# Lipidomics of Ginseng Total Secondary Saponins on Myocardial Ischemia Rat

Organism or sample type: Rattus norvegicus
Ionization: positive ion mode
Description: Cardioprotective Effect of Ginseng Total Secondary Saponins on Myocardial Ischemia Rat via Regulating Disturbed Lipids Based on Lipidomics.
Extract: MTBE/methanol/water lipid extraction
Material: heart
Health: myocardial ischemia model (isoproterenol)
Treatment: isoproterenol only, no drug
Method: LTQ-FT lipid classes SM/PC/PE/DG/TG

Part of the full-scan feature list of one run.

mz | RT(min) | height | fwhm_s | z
489.242 | 1.53 | 1.2e4 | 5 | -
701.493 | 3.33 | 5.9e4 | 5 | 1
679.511 | 3.33 | 5.0e4 | 5 | 1
696.537 | 3.33 | 1.4e4 | 5 | 1
814.577 | 3.44 | 4.9e4 | 7 | 1
792.595 | 3.44 | 1.6e4 | 5 | 1
927.661 | 3.53 | 2.1e4 | 5 | 1
590.237 | 5.55 | 4.0e4 | 6 | 1
594.160 | 6.45 | 1.7e4 | 5 | 1
663.290 | 6.72 | 1.2e4 | 11 | 1
603.269 | 6.89 | 3.4e4 | 22 | 1
620.295 | 6.89 | 2.0e4 | 22 | 1
625.251 | 6.89 | 1.6e4 | 23 | 1
542.324 | 6.95 | 1.4e4 | 5 | -
701.493 | 7.00 | 3.4e4 | 54 | -
815.580 | 7.00 | 1.6e4 | 45 | 1
468.308 | 7.00 | 1.4e4 | 5 | 1
500.277 | 7.02 | 2.7e4 | 6 | 1
494.324 | 7.12 | 3.7e4 | 6 | 1
614.330 | 7.12 | 2.2e4 | 5 | 1
679.511 | 7.14 | 2.2e4 | 49 | 1
792.595 | 7.14 | 1.3e4 | 16 | 1
927.661 | 7.14 | 1.0e4 | 29 | -
638.329 | 7.16 | 6.7e4 | 6 | 1
643.285 | 7.16 | 2.0e4 | 6 | -
621.303 | 7.16 | 1.3e4 | 6 | -
570.282 | 7.19 | 3.3e4 | 6 | 1
522.283 | 7.19 | 1.7e4 | 7 | -
546.282 | 7.27 | 5.9e4 | 5 | 1
568.264 | 7.27 | 1.3e4 | 5 | -
814.577 | 7.29 | 3.2e4 | 56 | -
702.496 | 7.29 | 1.5e4 | 11 | -
494.324 | 7.31 | 4.0e4 | 8 | 1
630.192 | 7.37 | 1.6e4 | 12 | -
690.249 | 7.37 | 1.5e4 | 11 | 1
522.283 | 7.37 | 1.3e4 | 4 | -
546.282 | 7.39 | 2.3e4 | 7 | -
452.277 | 7.39 | 1.4e4 | 6 | -
698.229 | 7.39 | 1.0e4 | 6 | 1
509.287 | 7.42 | 1.9e4 | 5 | -
590.322 | 7.44 | 4.7e4 | 4 | 1
526.314 | 7.44 | 3.7e4 | 6 | -
546.337 | 7.44 | 1.4e4 | 4 | -
568.339 | 7.46 | 4.6e5 | 6 | 1
542.321 | 7.46 | 8.3e4 | 5 | -
520.340 | 7.47 | 1.1e6 | 7 | 1
1039.672 | 7.49 | 3.1e4 | 6 | -
1063.673 | 7.50 | 6.7e4 | 5 | 1
544.324 | 7.50 | 1.6e4 | 4 | -
566.322 | 7.52 | 6.7e4 | 5 | -
544.339 | 7.53 | 1.6e6 | 5 | 1
526.293 | 7.53 | 4.9e5 | 5 | 1
1069.626 | 7.53 | 1.2e5 | 5 | -
1087.673 | 7.53 | 4.6e4 | 6 | 1
548.275 | 7.53 | 2.2e4 | 5 | -
1051.578 | 7.55 | 1.1e5 | 4 | 1
502.293 | 7.61 | 1.3e6 | 6 | 1
1027.578 | 7.61 | 1.5e5 | 5 | 1
568.339 | 7.61 | 1.1e5 | 5 | -
979.578 | 7.61 | 6.2e4 | 5 | -
1003.578 | 7.62 | 4.7e5 | 5 | 1
1021.625 | 7.67 | 6.5e4 | 5 | 1
520.340 | 7.68 | 8.0e5 | 5 | 1
1045.625 | 7.68 | 7.4e4 | 5 | 1
521.330 | 7.68 | 1.2e4 | 5 | -
526.293 | 7.70 | 3.2e5 | 6 | 1
548.274 | 7.70 | 2.4e4 | 4 | -
542.322 | 7.70 | 2.4e4 | 5 | -
570.355 | 7.75 | 9.7e4 | 6 | 1
955.579 | 7.75 | 1.9e4 | 4 | -
979.578 | 7.76 | 8.0e4 | 6 | 1
478.293 | 7.78 | 1.4e5 | 6 | 1
524.275 | 7.78 | 5.7e4 | 17 | 1
1005.586 | 7.78 | 1.8e4 | 7 | -
1029.594 | 7.81 | 4.1e4 | 6 | 1
528.308 | 7.84 | 3.2e5 | 6 | 1
550.290 | 7.84 | 2.6e4 | 6 | -
997.625 | 7.84 | 2.2e4 | 6 | 1
496.340 | 7.86 | 8.4e5 | 6 | 1
518.322 | 7.86 | 5.8e4 | 6 | 1
524.298 | 7.86 | 3.8e4 | 6 | -
1023.641 | 7.86 | 3.7e4 | 4 | -
702.496 | 7.86 | 1.1e4 | 11 | -
546.355 | 7.90 | 4.2e4 | 7 | 1
701.492 | 7.93 | 2.6e4 | 10 | -
814.577 | 7.93 | 2.4e4 | 14 | -
454.293 | 7.95 | 9.2e4 | 4 | -
466.293 | 7.95 | 6.6e4 | 5 | -
490.293 | 7.95 | 3.8e4 | 5 | -
679.511 | 7.95 | 3.1e4 | 6 | 1
449.266 | 7.95 | 2.8e4 | 5 | -
502.314 | 7.95 | 2.7e4 | 7 | -
504.309 | 7.95 | 2.0e4 | 8 | -
792.595 | 7.95 | 2.0e4 | 9 | -
476.275 | 7.95 | 1.4e4 | 3 | -
473.266 | 7.95 | 1.4e4 | 5 | -
696.537 | 7.95 | 1.1e4 | 5 | -
485.287 | 7.97 | 4.1e4 | 8 | 1
498.346 | 8.03 | 2.7e4 | 6 | -
570.355 | 8.03 | 2.6e4 | 6 | 1
496.327 | 8.04 | 3.5e4 | 4 | 1
496.356 | 8.04 | 1.3e4 | 4 | -
991.672 | 8.07 | 1.4e5 | 6 | 1
518.322 | 8.07 | 1.1e5 | 8 | 1
496.339 | 8.09 | 1.5e6 | 7 | 1
949.625 | 8.11 | 7.7e4 | 5 | 1
1017.688 | 8.11 | 3.3e4 | 6 | -
528.308 | 8.12 | 1.1e5 | 6 | 1
981.593 | 8.15 | 2.8e4 | 6 | 1
522.355 | 8.17 | 7.1e5 | 9 | 1
454.293 | 8.17 | 4.7e5 | 8 | 1
907.578 | 8.17 | 1.8e5 | 6 | 1
975.641 | 8.17 | 8.5e4 | 7 | 1
476.275 | 8.17 | 3.8e4 | 9 | -
929.560 | 8.17 | 2.6e4 | 6 | -
933.594 | 8.23 | 1.8e4 | 7 | -
554.324 | 8.26 | 1.2e4 | 6 | -
480.308 | 8.28 | 1.6e5 | 9 | 1
502.290 | 8.28 | 3.1e4 | 8 | -
815.581 | 8.31 | 1.2e4 | 9 | -
572.371 | 8.33 | 1.4e5 | 5 | 1
1001.656 | 8.33 | 1.1e4 | 16 | -
712.194 | 8.33 | 9.9e3 | 8 | -
522.355 | 8.34 | 4.8e5 | 8 | 1
442.293 | 8.34 | 6.1e4 | 5 | -
425.266 | 8.34 | 4.6e4 | 5 | -
544.337 | 8.34 | 4.4e4 | 6 | 1
946.614 | 8.34 | 2.3e4 | 6 | 1
447.248 | 8.34 | 1.7e4 | 6 | -
968.596 | 8.34 | 1.7e4 | 3 | -
904.567 | 8.36 | 1.4e4 | 6 | -
530.324 | 8.40 | 5.8e5 | 6 | 1
552.306 | 8.40 | 4.8e4 | 6 | -
954.583 | 8.40 | 3.0e4 | 5 | -
522.344 | 8.40 | 1.9e4 | 11 | -
1051.672 | 8.40 | 1.4e4 | 7 | -
1059.641 | 8.42 | 4.9e4 | 5 | -
482.361 | 8.43 | 5.6e4 | 6 | -
1009.626 | 8.45 | 9.4e4 | 7 | 1
548.371 | 8.45 | 2.8e4 | 6 | -
480.296 | 8.45 | 1.5e4 | 5 | -
959.609 | 8.48 | 8.6e4 | 6 | 1
480.308 | 8.50 | 4.2e5 | 7 | 1
403.233 | 8.50 | 8.8e4 | 7 | -
502.290 | 8.50 | 5.3e4 | 6 | 1
572.371 | 8.50 | 4.6e4 | 5 | 1
981.591 | 8.50 | 1.2e4 | 5 | -
827.439 | 8.51 | 3.6e4 | 6 | -
420.259 | 8.51 | 1.9e4 | 6 | -
425.215 | 8.54 | 4.4e4 | 6 | -
506.324 | 8.54 | 1.7e4 | 7 | -
704.265 | 8.56 | 3.6e4 | 16 | -
553.309 | 8.58 | 1.2e4 | 9 | -
712.245 | 8.61 | 2.3e4 | 11 | -
705.268 | 8.61 | 1.4e4 | 17 | -
510.355 | 8.62 | 6.6e4 | 6 | 1
644.207 | 8.62 | 5.0e4 | 23 | 1
712.195 | 8.62 | 2.9e4 | 17 | -
451.282 | 8.62 | 2.4e4 | 8 | -
680.515 | 8.62 | 1.2e4 | 20 | -
548.371 | 8.66 | 2.5e4 | 8 | -
473.264 | 8.66 | 1.4e4 | 6 | -
468.308 | 8.67 | 8.3e4 | 8 | 1
679.511 | 8.67 | 3.0e4 | 29 | -
713.198 | 8.67 | 1.3e4 | 15 | -
618.361 | 8.69 | 5.1e4 | 6 | 1
508.376 | 8.69 | 4.9e4 | 7 | 1
623.316 | 8.69 | 2.0e4 | 7 | 1
490.290 | 8.69 | 1.6e4 | 5 | -
583.324 | 8.69 | 1.2e4 | 7 | -
601.334 | 8.70 | 3.7e4 | 8 | 1
464.314 | 8.77 | 1.5e4 | 6 | -
526.314 | 8.79 | 1.3e5 | 8 | 1
548.296 | 8.80 | 2.3e4 | 9 | 1
814.577 | 8.85 | 4.4e4 | 24 | 1
701.493 | 8.85 | 3.8e4 | 18 | 1
556.340 | 8.85 | 1.7e4 | 6 | -
792.595 | 9.00 | 1.8e4 | 8 | 1
482.324 | 9.02 | 2.4e5 | 5 | 1
513.319 | 9.02 | 4.6e4 | 5 | 1
504.306 | 9.02 | 3.9e4 | 6 | -
530.345 | 9.02 | 3.3e4 | 4 | -
963.641 | 9.02 | 1.8e4 | 4 | -
535.301 | 9.02 | 1.0e4 | 5 | -
428.373 | 9.05 | 1.0e4 | 6 | -
562.326 | 9.13 | 1.5e4 | 7 | -
546.353 | 9.14 | 1.6e5 | 6 | 1
1069.717 | 9.14 | 2.0e4 | 5 | -
524.371 | 9.16 | 2.2e6 | 8 | 1
1047.735 | 9.16 | 1.5e5 | 5 | 1
1005.688 | 9.20 | 1.4e5 | 7 | 1
482.324 | 9.23 | 2.4e6 | 6 | 1
963.641 | 9.23 | 9.7e5 | 6 | 1
504.306 | 9.28 | 9.9e4 | 8 | 1
484.331 | 9.28 | 4.7e4 | 5 | -
985.622 | 9.28 | 4.7e4 | 6 | 1
482.316 | 9.28 | 3.4e4 | 4 | -
482.302 | 9.28 | 1.2e4 | 10 | -
934.613 | 9.36 | 9.1e4 | 6 | 1
550.386 | 9.36 | 3.0e4 | 6 | -
956.597 | 9.36 | 2.1e4 | 7 | -
470.324 | 9.37 | 1.7e5 | 8 | 1
453.297 | 9.37 | 1.1e5 | 8 | -
905.587 | 9.37 | 6.0e4 | 5 | 1
927.569 | 9.37 | 2.8e4 | 5 | -
475.279 | 9.39 | 4.6e4 | 8 | -
508.340 | 9.43 | 4.1e4 | 4 | -
483.327 | 9.43 | 2.3e4 | 3 | -
442.389 | 9.50 | 1.1e4 | 7 | -
510.392 | 9.51 | 1.6e4 | 6 | -
425.215 | 9.51 | 9.9e3 | 9 | -
466.329 | 9.56 | 1.5e4 | 6 | -
496.340 | 9.58 | 4.0e4 | 5 | -
686.573 | 9.60 | 2.6e4 | 5 | 1
691.527 | 9.60 | 1.8e4 | 5 | -
538.387 | 9.63 | 2.2e4 | 6 | 1
496.340 | 9.71 | 5.4e4 | 7 | 1
518.322 | 9.74 | 1.4e4 | 9 | -
701.493 | 9.81 | 1.2e5 | 8 | 1
814.577 | 9.81 | 1.2e5 | 8 | 1
927.661 | 9.81 | 2.2e4 | 8 | 1
717.466 | 9.81 | 1.1e4 | 7 | -
743.559 | 9.83 | 2.8e4 | 4 | 1
738.604 | 9.83 | 2.5e4 | 4 | 1
765.541 | 9.83 | 1.9e4 | 4 | -
461.264 | 9.89 | 1.0e4 | 8 | -
425.214 | 9.94 | 1.2e4 | 13 | -
654.331 | 10.06 | 2.5e4 | 5 | 1
552.402 | 10.06 | 1.2e4 | 5 | -
510.355 | 10.16 | 3.4e4 | 6 | 1
425.215 | 10.16 | 1.3e4 | 6 | -
536.371 | 10.26 | 1.3e4 | 5 | -
717.467 | 10.41 | 1.2e4 | 5 | -
696.537 | 10.44 | 1.9e4 | 8 | -
809.621 | 10.44 | 1.4e4 | 15 | -
562.387 | 10.44 | 1.3e4 | 4 | -
792.595 | 10.46 | 3.1e4 | 14 | 1
927.661 | 10.47 | 2.8e4 | 9 | 1
701.493 | 10.49 | 1.8e5 | 14 | 1
814.577 | 10.49 | 1.8e5 | 10 | 1
403.233 | 10.49 | 4.8e4 | 24 | -
482.324 | 10.49 | 2.1e4 | 7 | -
524.371 | 10.49 | 1.4e4 | 7 | -
603.269 | 10.49 | 1.1e4 | 8 | -
449.303 | 10.60 | 2.3e4 | 5 | -
505.269 | 10.60 | 1.0e4 | 6 | -
717.457 | 10.62 | 1.8e5 | 5 | 1
738.387 | 10.62 | 3.1e4 | 6 | 1
467.313 | 10.63 | 8.1e4 | 7 | 1
489.295 | 10.63 | 7.7e4 | 7 | 1
484.340 | 10.63 | 4.2e4 | 7 | 1
554.176 | 10.70 | 1.2e4 | 4 | -
425.214 | 10.76 | 1.8e4 | 9 | -
413.266 | 10.76 | 1.2e4 | 4 | -
447.344 | 10.86 | 2.6e4 | 10 | -
948.505 | 10.86 | 1.7e4 | 17 | -
925.520 | 10.87 | 1.2e5 | 16 | 1
679.511 | 10.87 | 8.7e4 | 17 | 1
442.389 | 10.87 | 5.7e4 | 8 | 1
927.661 | 10.87 | 1.9e4 | 14 | -
942.546 | 10.89 | 2.2e5 | 16 | -
814.577 | 10.89 | 1.1e5 | 17 | 1
792.595 | 10.89 | 4.4e4 | 17 | 1
809.621 | 10.89 | 1.9e4 | 14 | -
696.537 | 10.89 | 1.8e4 | 14 | 1
463.319 | 10.89 | 1.7e4 | 8 | -
538.387 | 10.89 | 1.4e4 | 5 | -
943.549 | 10.94 | 1.1e5 | 16 | 1
947.501 | 10.94 | 3.4e4 | 17 | -
816.584 | 10.94 | 1.2e4 | 16 | -
564.402 | 10.95 | 1.2e4 | 4 | -
803.543 | 11.06 | 3.3e5 | 8 | 1
798.587 | 11.06 | 1.2e5 | 9 | 1
429.240 | 11.06 | 1.1e5 | 9 | 1
819.517 | 11.06 | 6.0e4 | 6 | 1
454.293 | 11.06 | 6.0e4 | 9 | -
675.676 | 11.11 | 6.6e4 | 5 | 1
800.594 | 11.11 | 1.7e4 | 8 | -
413.266 | 11.13 | 1.5e5 | 11 | 1
455.296 | 11.13 | 1.5e4 | 9 | -
403.233 | 11.24 | 3.9e4 | 12 | 1
442.389 | 11.24 | 2.0e4 | 6 | -
482.324 | 11.24 | 1.0e4 | 6 | -
463.378 | 11.25 | 5.7e4 | 5 | 1
944.563 | 11.25 | 4.4e4 | 8 | 1
927.536 | 11.25 | 2.9e4 | 8 | 1
925.520 | 11.33 | 7.8e4 | 8 | 1
942.546 | 11.35 | 1.5e5 | 7 | 1
947.501 | 11.36 | 2.4e4 | 6 | 1
814.577 | 11.39 | 9.7e4 | 10 | 1
473.318 | 11.39 | 4.7e4 | 5 | -
403.233 | 11.39 | 2.2e4 | 10 | -
490.344 | 11.41 | 4.0e4 | 4 | -
927.661 | 11.41 | 2.4e4 | 9 | -
856.509 | 11.41 | 1.1e4 | 3 | -
884.545 | 11.42 | 6.6e4 | 6 | 1
476.329 | 11.44 | 3.1e4 | 5 | -
882.525 | 11.45 | 3.8e5 | 16 | 1
679.511 | 11.47 | 1.0e5 | 12 | 1
887.480 | 11.47 | 5.3e4 | 15 | 1
599.503 | 11.47 | 2.7e4 | 16 | 1
905.678 | 11.47 | 1.3e4 | 6 | -
865.498 | 11.48 | 2.3e5 | 15 | 1
792.595 | 11.48 | 7.7e4 | 11 | 1
809.621 | 11.48 | 4.0e4 | 19 | 1
696.537 | 11.48 | 2.6e4 | 12 | -
860.543 | 11.52 | 4.4e4 | 6 | -
928.664 | 11.53 | 1.4e4 | 9 | -
836.543 | 11.58 | 3.5e4 | 8 | 1
801.552 | 11.59 | 7.8e4 | 5 | 1
909.462 | 11.59 | 1.1e4 | 14 | -
868.509 | 11.62 | 2.0e4 | 7 | 1
803.543 | 11.64 | 1.3e4 | 9 | -
886.558 | 11.67 | 1.5e4 | 4 | -
403.233 | 11.72 | 2.4e4 | 10 | -
675.543 | 11.75 | 1.3e5 | 6 | 1
788.543 | 11.75 | 2.5e4 | 8 | -
878.569 | 11.76 | 1.3e5 | 5 | 1
804.553 | 11.78 | 2.1e5 | 9 | 1
865.499 | 11.78 | 1.8e5 | 5 | 1
887.481 | 11.78 | 1.6e5 | 4 | 1
469.365 | 11.78 | 1.1e5 | 5 | -
429.373 | 11.78 | 1.1e5 | 4 | -
754.537 | 11.78 | 6.3e4 | 6 | -
927.661 | 11.78 | 3.8e4 | 8 | 1
701.558 | 11.79 | 2.6e6 | 5 | 1
723.540 | 11.79 | 2.2e5 | 5 | 1
778.538 | 11.79 | 2.1e5 | 4 | 1
814.577 | 11.79 | 1.4e5 | 7 | 1
884.542 | 11.79 | 3.0e4 | 8 | -
780.553 | 11.81 | 3.6e5 | 5 | 1
876.551 | 11.85 | 6.9e4 | 4 | -
892.525 | 11.85 | 1.7e4 | 5 | -
854.568 | 11.87 | 4.8e5 | 5 | 1
704.521 | 11.89 | 2.9e4 | 4 | -
788.543 | 11.92 | 1.2e5 | 5 | 1
754.537 | 11.92 | 1.1e5 | 6 | 1
852.550 | 11.92 | 4.3e4 | 6 | 1
896.540 | 11.92 | 3.5e4 | 4 | -
599.503 | 11.92 | 3.3e4 | 5 | -
830.568 | 11.93 | 9.0e5 | 6 | 1
689.558 | 11.96 | 7.4e4 | 5 | 1
792.595 | 11.96 | 5.2e4 | 13 | -
809.621 | 11.96 | 2.4e4 | 10 | -
730.538 | 11.98 | 2.1e5 | 6 | 1
876.560 | 11.99 | 1.1e5 | 5 | 1
792.553 | 11.99 | 3.5e4 | 6 | -
780.553 | 12.01 | 6.5e5 | 5 | 1
788.521 | 12.01 | 1.7e5 | 4 | 1
852.560 | 12.01 | 7.4e4 | 5 | -
856.585 | 12.01 | 5.5e4 | 6 | -
832.586 | 12.02 | 1.0e5 | 5 | -
756.553 | 12.04 | 5.0e5 | 5 | 1
806.568 | 12.05 | 2.8e6 | 5 | 1
828.550 | 12.05 | 8.8e4 | 5 | -
403.284 | 12.05 | 7.9e4 | 5 | -
902.575 | 12.05 | 5.7e4 | 6 | 1
878.574 | 12.07 | 5.4e4 | 5 | -
782.568 | 12.10 | 2.6e6 | 5 | 1
804.550 | 12.10 | 9.6e4 | 5 | 1
768.553 | 12.10 | 8.0e4 | 5 | -
764.543 | 12.14 | 4.8e4 | 4 | -
744.553 | 12.16 | 7.5e4 | 5 | 1
403.786 | 12.16 | 2.6e4 | 4 | -
806.568 | 12.17 | 2.5e6 | 5 | 1
807.540 | 12.17 | 2.8e4 | 4 | -
703.574 | 12.19 | 3.1e6 | 5 | 1
740.522 | 12.19 | 1.1e5 | 5 | -
725.556 | 12.19 | 8.4e4 | 5 | -
832.584 | 12.22 | 4.1e5 | 5 | 1
706.537 | 12.22 | 3.4e5 | 5 | 1
729.590 | 12.23 | 1.5e5 | 5 | -
764.521 | 12.25 | 3.7e5 | 4 | 1
732.553 | 12.26 | 4.7e5 | 4 | 1
782.568 | 12.28 | 5.1e6 | 5 | 1
783.521 | 12.29 | 3.4e4 | 5 | -
904.591 | 12.31 | 1.2e5 | 4 | -
758.568 | 12.35 | 4.2e6 | 6 | 1
808.584 | 12.35 | 6.0e5 | 8 | 1
784.584 | 12.40 | 4.1e6 | 4 | 1
740.522 | 12.40 | 3.4e5 | 4 | 1
766.559 | 12.40 | 8.3e4 | 4 | -
880.590 | 12.40 | 6.7e4 | 4 | -
720.553 | 12.41 | 9.3e4 | 4 | -
716.522 | 12.44 | 2.1e5 | 4 | 1
766.537 | 12.46 | 1.7e5 | 6 | -
796.584 | 12.47 | 3.5e5 | 4 | 1
747.572 | 12.47 | 5.1e4 | 5 | -
768.589 | 12.49 | 7.4e5 | 5 | 1
834.599 | 12.50 | 2.6e6 | 4 | 1
742.537 | 12.50 | 1.8e5 | 5 | 1
417.300 | 12.50 | 6.7e4 | 4 | -
794.605 | 12.53 | 3.6e5 | 5 | 1
772.584 | 12.53 | 3.4e5 | 4 | 1
744.589 | 12.55 | 1.8e5 | 4 | 1
734.568 | 12.56 | 3.2e6 | 4 | 1
731.605 | 12.56 | 6.2e5 | 4 | 1
792.553 | 12.61 | 3.7e5 | 6 | 1
836.616 | 12.61 | 2.1e5 | 6 | 1
760.584 | 12.62 | 2.4e6 | 6 | 1
